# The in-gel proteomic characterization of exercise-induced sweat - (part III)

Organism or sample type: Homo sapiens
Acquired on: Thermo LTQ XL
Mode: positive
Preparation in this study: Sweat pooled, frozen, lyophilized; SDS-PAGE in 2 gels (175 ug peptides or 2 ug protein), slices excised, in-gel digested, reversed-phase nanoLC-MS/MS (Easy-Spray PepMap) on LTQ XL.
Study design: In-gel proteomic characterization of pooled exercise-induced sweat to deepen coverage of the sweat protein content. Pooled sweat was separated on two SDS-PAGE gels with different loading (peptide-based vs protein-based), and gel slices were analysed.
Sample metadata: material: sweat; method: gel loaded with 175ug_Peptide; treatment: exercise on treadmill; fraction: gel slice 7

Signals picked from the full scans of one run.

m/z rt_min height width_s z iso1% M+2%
1165.469 26.23 1.9e4 28 1 47 -
1049.479 26.23 1.9e4 47 3 238 -
1685.830 26.23 1.9e4 47 1 49 -
1262.570 26.23 1.9e4 38 - - -
1455.721 26.23 1.9e4 38 1 65 -
1613.790 26.23 1.9e4 28 - - -
1155.159 26.23 1.9e4 28 - - -
927.758 26.23 1.8e4 38 - - -
897.745 26.23 1.7e4 28 3 84 -
1384.683 26.23 1.6e4 56 - - -
359.157 26.23 1.6e4 56 - - -
1094.434 26.23 1.6e4 28 - - -
1813.870 26.23 1.6e4 56 1 80 -
974.114 26.23 1.5e4 75 3 204 -
1017.129 26.23 1.5e4 28 3 138 -
385.183 26.23 1.5e4 38 - - -
548.235 26.23 1.4e4 56 - - -
1167.810 26.23 1.4e4 47 - - -
1110.519 26.23 1.4e4 38 - - -
816.369 26.23 1.4e4 28 - - -
571.236 26.23 1.4e4 38 - - -
975.968 26.23 1.4e4 47 - - -
1149.503 26.23 1.3e4 38 3 181 -
1364.566 26.23 1.3e4 38 1 47 -
628.815 26.23 1.2e4 38 - - -
1139.163 26.86 3.1e4 27 3 114 -
595.038 27.02 1.3e4 144 - - -
1021.192 27.16 2.5e4 37 - - -
1021.442 27.16 2.2e4 28 - - -
1379.555 27.64 5.8e4 28 3 221 -
1015.180 27.64 3.4e4 28 2 81 -
475.013 27.64 2.7e4 210 - - -
1353.237 27.64 2.3e4 28 3 140 -
688.388 27.80 2.0e4 47 - - -
362.242 28.58 1.8e4 60 - - -
1430.556 28.94 1.3e4 19 - - -
357.026 29.43 1.5e4 178 - - -
379.008 30.59 2.4e4 178 - - -
659.373 30.93 8.4e4 29 1 29 6
1002.584 31.17 1.2e5 19 1 47 17
